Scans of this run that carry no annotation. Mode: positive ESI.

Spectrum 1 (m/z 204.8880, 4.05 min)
104.9712 281
123.9531 175
135.0083 127
136.1104 185
138.9633 339
146.9752 169
149.0600 143
156.9726 180
162.0697 148
162.9889 143
165.0132 238
165.1223 153
166.9587 1000
166.9732 140
175.0671 116
179.0814 175
179.0937 196
181.0034 217
182.9889 281
188.0640 196
188.1094 101
191.0855 101

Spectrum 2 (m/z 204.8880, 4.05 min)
80.9432 107
84.9576 175
84.9647 110
116.9940 112
124.0861 166
135.1235 235
138.9645 1000
146.9733 150
148.9670 353
149.0841 139
151.0834 235
162.0582 128
163.0063 177
163.0422 262
164.1048 246
164.9791 850
166.9513 237
166.9632 506
182.0191 171
184.9700 337
187.0662 128
194.1053 150

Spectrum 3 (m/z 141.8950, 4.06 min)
60.9869 206
100.9573 27
102.0135 1000
102.0491 50
103.9538 111
103.9613 85
120.0195 26
120.0307 28

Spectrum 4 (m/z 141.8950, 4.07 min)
60.9871 113
102.0135 1000
103.9569 109
120.0236 31

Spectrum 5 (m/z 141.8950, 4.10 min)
60.9859 270
102.0132 1000
103.9575 108
104.0068 24
120.0238 43

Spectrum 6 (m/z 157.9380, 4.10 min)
89.0359 314
98.9994 510
117.0208 389
118.0044 1000
120.0260 569
132.0826 470
142.9031 303
144.0768 333

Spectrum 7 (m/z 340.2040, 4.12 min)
58.9148 305
72.0469 243
103.0441 328
153.8603 363
165.0047 240
166.0421 294
173.1884 355
212.9213 243
224.0364 375
237.9914 263
242.0786 348
243.2123 282
260.9328 321
279.8309 321
286.2875 297
301.0711 1000
301.0890 302

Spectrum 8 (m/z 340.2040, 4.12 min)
141.9514 87
146.9718 155
172.8573 92
187.0791 92
209.0070 100
221.0442 83
244.9683 107
245.8521 85
257.8272 130
258.8904 110
258.9535 132
260.0615 82
268.0958 196
278.2336 95
300.0399 91
301.0807 1000
302.0498 151
302.0767 315
308.0118 92
319.2863 117
325.0784 98
325.0927 112

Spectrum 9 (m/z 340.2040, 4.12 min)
137.0202 113
149.0207 167
166.0756 116
170.8643 252
173.0620 241
215.9359 147
219.0214 278
241.8883 105
245.9990 102
257.0437 113
257.8511 119
258.8554 228
260.0602 197
261.1370 173
275.0187 122
294.0716 117
294.0956 111
294.9909 153
300.9137 162
301.0722 1000
302.9995 108
321.1165 140

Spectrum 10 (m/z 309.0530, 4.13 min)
121.0285 95
123.1192 158
149.0227 922
156.8925 144
181.9971 114
183.0675 190
185.8924 92
193.0497 1000
198.8920 146
223.8717 168
225.8809 128
227.0177 117
247.1141 136
249.9913 111
265.0713 927
265.0935 167
266.0558 105
266.0815 83
268.1153 144
271.0052 105
280.0892 84
295.0098 129

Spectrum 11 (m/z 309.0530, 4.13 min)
121.0299 104
126.0531 65
149.0165 153
149.0248 209
177.0986 65
180.8864 90
181.0916 64
184.1814 106
186.8777 165
193.0500 583
207.9534 62
209.9466 69
223.8705 58
225.8774 82
228.8847 103
235.1083 70
236.1284 58
250.9655 174
265.0659 1000
265.1160 60
266.0650 104
270.2826 157

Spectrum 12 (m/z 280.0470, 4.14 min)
149.0246 130
193.0512 116
201.0461 1000
202.0506 149
223.8711 53

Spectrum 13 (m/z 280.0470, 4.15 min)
149.0242 101
193.0482 80
201.0459 1000
202.0487 119
212.9315 46
223.8722 56

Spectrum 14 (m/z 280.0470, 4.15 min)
149.0213 59
193.0485 69
200.8576 34
201.0466 1000
202.0484 64
213.8896 35

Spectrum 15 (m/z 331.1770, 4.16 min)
72.9715 725
121.0171 384
128.8766 457
163.9254 665
172.8599 482
173.0336 494
173.1324 390
183.2139 433
186.9339 421
197.0807 695
197.9275 682
207.0710 360
208.9171 329
232.0957 360
237.0434 530
250.9695 360
251.9467 1000
252.8233 539
256.2195 573
294.1668 463
301.1629 555
310.0721 366

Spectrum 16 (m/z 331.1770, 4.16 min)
118.9687 1000
148.9660 989
172.8587 850
175.9860 376
177.0270 366
194.1150 946
203.8790 688
206.1302 419
207.0169 495
210.9020 473
211.0125 398
217.9177 484
223.8848 581
249.0323 376
250.9480 559
259.8993 387
270.9438 377
289.3354 591
293.0162 764
313.0557 527
316.0255 978
316.1996 419

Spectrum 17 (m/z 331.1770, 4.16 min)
147.0514 241
189.0065 241
197.9301 1000
203.8846 264
203.9317 368
204.9467 438
205.9128 348
208.9519 301
229.1346 248
231.9127 281
243.7493 435
243.8957 248
249.9821 294
251.0615 295
252.8289 234
270.0545 228
290.0587 228
292.1114 234
293.0259 475
293.1353 396
294.0480 238
297.9929 308

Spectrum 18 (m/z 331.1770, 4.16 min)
133.9325 1000
172.8661 282
189.9145 463
191.8656 382
197.9313 365
204.8992 364
208.9538 336
219.8853 282
222.9590 391
230.9211 1000
246.9920 309
251.0943 336
251.8828 982
251.9672 682
252.0497 264
253.1365 282
274.1077 264
291.0389 293
291.1050 354
292.9954 282
293.0219 282
325.1063 527

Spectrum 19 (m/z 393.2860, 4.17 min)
117.9686 176
121.0931 143
155.0842 122
158.8754 256
160.1493 110
171.0762 93
173.0951 1000
174.0949 142
200.0832 161
213.9295 117
226.9658 90
235.1480 93
251.1774 95
261.9795 117
268.1839 109
323.2719 120
333.1601 93
349.0523 214
355.0211 113
375.2980 168
377.0683 137
378.4009 118

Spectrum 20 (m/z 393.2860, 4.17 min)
95.0839 83
107.0768 141
145.1017 120
173.0948 1000
174.0942 176
184.0832 95
186.1320 85
229.1562 130
239.1731 77
248.1664 91
249.1605 74
253.1700 77
268.1842 476
295.8987 80
297.0562 74
304.8916 93
308.0696 77
311.1756 74
322.9977 99
350.8725 231
354.9187 90
355.1157 131

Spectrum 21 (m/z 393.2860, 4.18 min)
158.0704 64
171.0697 100
171.1157 72
173.0954 1000
173.2260 60
174.1004 119
199.1056 87
214.1374 64
220.0246 89
268.1809 186
276.8793 92
296.8900 62
309.1604 76
337.1880 117
349.0550 84
352.1202 95
353.0671 68
353.2584 70
354.2232 100
364.0823 62
375.2919 74
375.3096 76

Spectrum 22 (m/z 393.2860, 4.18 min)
171.0797 101
173.0960 1000
174.1005 73
213.1637 83
239.0954 80
266.0945 83
267.1732 222
268.1754 280
268.1886 119
269.1878 178
271.8830 104
298.9217 71
306.8316 69
309.1443 69
310.1715 82
313.1978 82
329.9704 293
369.1534 80
375.3032 138
376.2994 115
378.1149 137
381.1474 88

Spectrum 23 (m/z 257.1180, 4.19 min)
95.9839 340
96.8771 353
121.1335 396
132.9934 340
133.0023 982
133.0129 594
137.9471 384
137.9600 495
155.0216 582
155.1356 340
175.0875 590
176.0915 427
198.0383 489
200.9076 1000
216.0644 344
219.0607 538
228.8573 346
240.1464 332

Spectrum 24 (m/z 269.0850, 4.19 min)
128.9428 247
140.9891 163
178.9489 229
183.9341 326
186.9202 210
190.9463 163
209.0333 233
209.1239 145
210.0888 196
212.8583 139
213.0655 182
213.0987 153
213.8887 308
228.2276 1000
229.1341 149
230.8563 149
251.0868 252
251.2549 154
252.0678 326
254.0999 261
254.1331 140
269.0833 287

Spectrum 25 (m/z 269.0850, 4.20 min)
102.9947 89
112.0768 335
142.9052 106
171.0689 114
172.9304 101
182.9905 122
186.0896 110
186.9253 98
188.9078 106
189.0399 95
197.1178 118
200.0064 110
203.0187 158
209.9273 130
214.1620 91
220.0587 303
222.1832 91
225.1155 87
228.2313 1000
229.2351 110
250.0286 102
255.1467 106

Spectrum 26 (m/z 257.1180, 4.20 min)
93.0142 156
127.0268 115
133.0003 1000
139.0348 219
152.9412 126
163.9961 130
171.0803 107
174.9693 367
175.0861 570
189.8655 148
192.8888 115
195.9729 115
196.9138 137
198.1036 111
200.0128 122
212.8829 141
214.0161 133
217.0137 122
218.9655 252
219.0236 182
219.0571 566
254.9745 171

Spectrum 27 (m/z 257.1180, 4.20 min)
77.0351 90
79.0556 75
93.0096 126
117.0410 166
124.9552 259
133.0010 1000
137.9707 126
160.9072 77
160.9477 171
170.9873 147
174.9688 84
175.0870 182
175.9771 82
176.9230 70
177.9653 70
215.0798 75
218.0916 70
219.0563 114
221.0836 122
229.0920 72
239.0780 98
247.9755 152

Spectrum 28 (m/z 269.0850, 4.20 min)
148.0813 127
157.1037 249
160.9125 170
168.0387 135
183.9353 321
184.8622 215
186.0700 164
187.9331 148
190.9411 373
196.9940 160
197.1277 312
227.0469 143
228.0487 207
228.2274 1000
229.0126 515
230.2379 169
233.2286 152
240.1000 139
242.1158 152
243.2086 156
251.1467 131
255.1748 143

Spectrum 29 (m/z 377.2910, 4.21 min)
65.0533 496
112.9206 299
123.9167 322
163.0360 336
178.0753 312
202.0403 533
213.1696 330
226.1725 418
227.1792 414
238.0633 344
251.1769 837
252.1861 386
253.2016 366
265.1980 377
292.9253 290
299.1745 376
317.2239 308
335.1454 559
335.1664 412
340.2416 1000
358.1461 469

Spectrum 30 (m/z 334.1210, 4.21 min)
105.0662 319
121.1057 576
172.8620 507
207.0454 524
217.8668 583
217.9421 946
222.9778 402
235.9544 317
248.9772 401
251.0820 473
252.9575 452
253.0853 401
255.1187 473
264.0544 566
276.9645 658
293.0377 630
293.1696 545
294.1042 411
295.0729 391
295.9746 309
297.1181 1000
308.0733 329

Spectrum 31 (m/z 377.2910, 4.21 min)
157.0917 541
157.1047 475
159.1118 303
161.0920 286
210.1383 281
229.8674 465
234.0757 498
251.1793 1000
252.1862 350
271.0632 281
293.1236 286
293.2249 559
299.1825 479
320.0612 286
321.0566 433
335.1586 439
336.0758 286
338.0492 290
339.0702 391
340.2135 304
340.2444 626
377.2853 436

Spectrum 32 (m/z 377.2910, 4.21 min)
69.0686 421
123.1086 562
134.0633 1000
145.9229 450
159.1210 399
171.1213 416
173.9519 410
176.0814 331
183.1159 341
241.2041 343
251.1808 966
252.1877 899
253.1635 618
281.2025 599
294.2278 849
295.2177 359
299.1814 354
321.0617 523
333.1457 326
334.1426 326
334.1668 320
340.2384 646

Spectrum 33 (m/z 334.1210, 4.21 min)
83.9686 308
90.9413 542
111.0266 365
149.0358 333
188.0251 875
206.0358 317
215.8625 308
216.0402 417
217.8603 717
235.9421 389
249.0958 383
259.0500 658
264.0720 317
275.0343 350
276.9674 567
292.0755 417
293.0272 900
293.1754 493
293.8612 833
296.2375 1000
303.3161 467
318.1210 775

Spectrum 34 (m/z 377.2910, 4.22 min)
157.0984 776
183.1190 587
185.1305 420
194.0784 464
195.1187 659
217.0818 413
235.1425 565
251.1844 450
252.1846 1000
270.8389 427
277.8889 870
293.2194 733
293.2312 676
294.9251 514
297.1553 456
298.2586 406
321.0523 969
333.1414 406
335.1520 469
337.1136 514
343.0460 391
344.0572 399

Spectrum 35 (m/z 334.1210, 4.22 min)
97.1054 860
128.9893 392
135.1105 287
172.8622 552
182.1154 329
201.0470 420
210.8711 329
217.8547 347
217.8657 269
219.8602 1000
221.9044 329
235.9424 558
251.9768 252
253.0741 660
253.9454 294
254.8269 392
254.9580 385
276.8865 446
277.0311 371
277.9672 730
293.2258 266
295.8687 332

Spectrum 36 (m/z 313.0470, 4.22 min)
101.9484 528
130.1538 378
148.0679 621
155.0734 400
188.8878 384
188.9015 606
189.9124 392
199.8342 578
203.0521 607
215.1617 393
233.9088 557
234.9080 413
238.9113 537
241.0695 423
255.0665 450
261.2523 400
267.0869 1000
267.1205 478
284.3306 378
286.2344 514
296.1325 742

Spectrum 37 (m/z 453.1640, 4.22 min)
83.0469 83
109.0678 101
148.0793 79
155.0715 332
156.0820 67
192.1539 73
193.0472 122
237.0760 292
267.9673 113
284.1211 131
296.8116 108
315.8261 72
366.3742 79
402.0746 87
409.1598 89
412.2309 119
412.2631 131
413.2642 298
413.3765 1000
414.3793 183
414.3959 101
453.1626 205

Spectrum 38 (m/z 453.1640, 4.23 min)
108.1289 107
127.0756 89
155.0703 188
189.1594 142
237.0777 107
263.0981 92
281.1196 131
316.1513 105
331.0887 87
339.8275 131
344.8550 120
372.1025 85
391.0349 87
395.3741 143
409.1260 103
413.2646 598
413.3588 379
413.3835 1000
414.2770 219
414.3716 182
414.3881 146
453.1637 372

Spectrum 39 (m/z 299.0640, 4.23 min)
74.0986 291
129.8766 489
154.9339 217
160.9077 327
173.8766 300
181.9324 392
188.9098 255
189.8656 180
196.9005 208
214.9059 162
215.0800 189
216.9072 1000
217.8640 202
217.9293 192
226.0630 157
253.1900 305
257.2553 186
257.2724 575
259.0801 175
265.0584 314
281.0521 388
282.2192 286

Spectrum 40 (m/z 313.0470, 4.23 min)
64.9865 492
84.9606 230
135.9607 208
161.9222 336
176.0751 239
185.8601 244
229.0435 185
229.9116 235
230.8659 221
230.9175 239
233.9074 252
245.1100 215
251.9135 343
267.0798 1000
268.0902 203
271.1061 196
271.1207 196
271.1466 442
271.2794 235
274.0693 375
287.0947 298
307.0259 212

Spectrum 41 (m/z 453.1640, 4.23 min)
97.0610 90
149.0324 51
193.0469 103
199.2205 55
238.0724 66
249.0967 81
302.1296 50
323.0856 49
342.8312 53
370.9885 57
372.0205 65
395.3607 57
412.0113 95
413.2318 79
413.2663 259
413.2886 87
413.3771 1000
414.0847 139
414.2674 55
414.3806 218
415.3817 66
432.6702 260

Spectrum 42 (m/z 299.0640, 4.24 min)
82.0432 349
143.8654 231
167.9627 608
170.0679 274
173.8717 915
173.9706 532
189.8645 333
193.0401 237
197.0326 656
212.8950 328
213.2436 226
216.8996 1000
217.8608 495
217.9630 441
219.9860 229
224.1668 215
240.1100 371
257.2627 457
259.0777 409
262.0805 441
270.1130 242
293.1011 258

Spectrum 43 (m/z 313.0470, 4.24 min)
109.0235 297
152.0037 337
165.1282 307
169.9146 446
172.9353 1000
190.9135 327
202.9613 614
211.0294 386
220.0168 307
225.8733 812
229.0792 495
233.8927 394
233.9073 780
245.1525 327
267.0815 532
273.0562 414
274.1192 347
275.0794 356
281.2325 485
282.0583 416
295.0546 337
297.0943 366

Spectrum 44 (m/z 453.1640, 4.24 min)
97.0648 187
109.0638 76
155.0728 113
183.9658 84
191.1392 63
248.1106 69
287.2424 62
336.0316 69
370.9780 155
382.2515 65
388.6673 63
395.3630 113
395.3792 199
407.0585 62
409.1352 76
410.9893 61
411.1536 55
412.1162 86
413.2787 99
413.3744 1000
414.2766 141
414.3849 300

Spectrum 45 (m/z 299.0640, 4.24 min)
145.1016 170
147.0749 476
153.0480 316
160.9069 170
173.8716 226
173.9501 170
189.8666 306
190.8730 170
203.9211 198
216.8961 632
216.9071 371
217.8563 193
217.8955 366
217.9078 214
221.0919 198
233.9105 179
238.8576 269
239.0833 222
256.2599 184
257.2631 1000
259.0740 690
281.0492 298

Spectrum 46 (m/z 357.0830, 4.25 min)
120.1058 31
177.0480 40
223.0895 49
285.0939 179
311.1105 1000
312.1140 160
313.1156 26

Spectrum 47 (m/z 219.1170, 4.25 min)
96.9615 117
133.0978 38
137.9874 88
159.0243 50
160.0002 35
178.0093 51
201.0481 59
203.1419 1000
204.1443 215

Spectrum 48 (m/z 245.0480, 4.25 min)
95.0059 108
111.0420 385
113.0558 115
123.1148 146
127.0753 127
128.9627 98
135.9261 88
155.0690 1000
156.0760 142
157.1024 115
160.0115 165
162.0182 227
164.9370 100
174.0772 138
176.9354 381
180.0617 138
188.9082 900
198.9533 112
201.0393 108
207.0161 331
217.0993 119
228.1248 331

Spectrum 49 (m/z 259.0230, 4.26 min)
83.0512 198
97.9711 296
104.9734 377
111.0463 193
132.0445 335
133.0008 1000
134.0019 217
145.0452 174
160.9084 391
161.1017 452
171.0587 174
174.0816 184
176.9242 170
178.9860 170
197.0344 273
215.0486 367
218.0275 207
219.0558 310
221.1076 193
229.0636 306
241.0564 372
242.0702 188

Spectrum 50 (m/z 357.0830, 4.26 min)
125.0984 42
177.0519 80
241.0617 48
255.8848 49
258.8798 56
259.2157 32
275.0697 39
277.0001 67
284.0423 51
284.0886 30
285.0909 293
289.1251 41
311.1083 1000
311.2588 51
312.1116 162
314.2637 34
323.2206 39
340.2377 38
341.1867 38
348.0965 31

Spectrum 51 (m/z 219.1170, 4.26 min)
95.9726 53
96.9632 217
114.9668 44
117.9409 53
137.9887 129
138.9611 78
139.9207 46
139.9606 61
141.0097 49
142.0637 46
147.0556 35
148.1094 42
155.0830 44
160.0001 45
161.1364 59
175.0536 37
178.0119 61
179.0045 46
180.0189 57
201.0356 129
203.1412 1000
204.1437 173

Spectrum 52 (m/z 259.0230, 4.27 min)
100.0222 92
111.0512 94
127.0376 229
133.0006 1000
135.0026 103
140.0746 105
145.0735 69
156.9178 227
160.9108 78
173.0774 85
175.9845 124
176.9278 105
178.9279 113
183.9143 73
199.0228 153
205.0479 73
209.0551 78
215.0861 80
221.1122 110
224.1327 92
233.0816 62
248.9967 62

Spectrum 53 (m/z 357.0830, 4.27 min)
141.0735 56
151.9937 64
155.0667 55
167.0019 56
177.0560 60
185.1063 94
188.9062 147
229.8298 88
235.0979 69
239.1512 56
244.8866 53
245.9260 59
256.0127 68
285.0966 197
289.1222 142
296.2655 77
299.0331 82
311.1060 1000
312.1183 126
316.9525 140
339.2052 120
340.3118 58

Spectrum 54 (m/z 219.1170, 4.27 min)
79.0014 118
94.9648 89
96.9545 370
96.9619 330
97.0072 87
137.9202 72
137.9854 285
142.0607 154
144.0639 125
147.0494 159
155.0873 241
159.0526 94
160.0043 185
163.0792 72
166.9600 79
167.0454 104
176.1473 109
178.0095 246
179.9907 104
200.0870 178
203.1426 1000
204.1451 116

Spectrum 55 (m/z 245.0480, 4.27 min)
73.0314 417
117.0653 109
140.0677 132
144.9185 354
150.9106 179
151.0753 119
151.1132 109
155.0665 399
155.0749 166
158.0052 126
159.0269 116
160.9090 189
161.1350 109
161.9018 146
162.9291 139
176.0164 262
186.0434 146
188.9050 1000
205.9970 199
206.9172 694
207.0357 129
229.1441 152

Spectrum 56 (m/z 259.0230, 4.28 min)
60.0026 96
98.9987 69
133.0034 1000
133.9943 188
134.0062 145
137.0547 69
160.9128 84
161.0622 71
161.9203 87
169.0469 80
176.9313 243
177.0400 89
178.9610 66
189.8670 76
216.8913 92
219.0173 66
219.0523 78
221.8764 101
226.0791 160
236.8917 76
240.1208 69
241.0722 69

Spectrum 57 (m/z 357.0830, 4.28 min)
112.9571 90
151.1146 92
160.9882 385
168.8650 86
177.0503 158
192.9383 96
210.8697 102
211.9785 109
217.8608 208
219.0812 124
255.8712 109
269.1697 105
274.9381 135
275.0717 105
285.0963 302
289.0443 84
296.9592 86
299.0239 94
311.1096 1000
337.0124 210
340.2406 317
342.2759 116

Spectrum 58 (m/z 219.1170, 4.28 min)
55.9357 424
92.0514 202
93.0573 150
95.9753 568
96.9624 1000
120.0435 146
120.9571 200
128.9495 213
137.9231 146
137.9877 904
141.0106 724
147.0562 425
159.9998 178
175.0511 328
178.0058 322
181.0080 139
181.0268 153
192.0977 181
201.0500 536
203.1301 227
203.1438 731
206.9167 460

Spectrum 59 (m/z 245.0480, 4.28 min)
95.0821 97
96.0466 119
111.0452 100
133.9236 127
136.9032 176
144.9125 136
155.9970 141
158.0308 194
160.9191 191
161.9626 105
162.0194 699
163.0584 313
165.0176 101
166.9429 159
166.9571 147
178.9917 264
188.9055 1000
205.1172 110
205.9100 96
205.9959 206
206.0121 283
222.0594 106

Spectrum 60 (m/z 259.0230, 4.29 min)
121.9867 124
124.9686 78
133.0019 1000
137.1001 82
140.0755 55
142.0789 59
155.0329 145
156.9150 76
160.9031 82
160.9129 118
160.9729 57
161.9634 84
171.8576 55
187.9881 369
191.0196 72
197.0433 78
202.0211 80
224.0602 67
241.8719 93
243.1089 70
243.1425 59
243.9594 84

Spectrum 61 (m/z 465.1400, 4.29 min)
55.9011 144
75.9809 124
96.9316 86
127.1403 123
127.8623 85
165.9119 160
173.1051 101
199.0154 94
247.8557 101
268.7967 93
276.7982 104
286.9642 88
324.9589 88
327.8528 88
346.9014 126
383.1443 1000
384.1532 101
388.0036 109
401.1536 292
410.7267 136
424.1705 89
425.1743 97

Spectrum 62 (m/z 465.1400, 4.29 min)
157.0037 128
239.0743 190
239.1209 89
305.8487 113
317.8656 101
323.8069 152
339.0630 130
346.0066 173
383.1430 1000
384.1502 278
385.0122 179
401.1570 141
401.1718 96
402.1630 125
403.1615 135
415.1723 227
421.1176 113
424.1744 202
425.3031 118
427.2687 99
449.1527 104
450.1989 186

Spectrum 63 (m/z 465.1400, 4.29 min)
107.0809 181
131.9740 68
199.8790 82
213.9904 283
281.1044 86
289.0347 71
313.9370 204
331.0943 76
332.0063 141
334.8256 95
362.3573 141
367.8942 68
383.1474 1000
384.1417 443
401.1588 244
405.1667 92
421.1839 92
423.1436 105
424.1501 111
424.1722 173
425.3297 99
447.2654 66

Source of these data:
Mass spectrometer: Xevo TQ MS
Run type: blank
Dataset: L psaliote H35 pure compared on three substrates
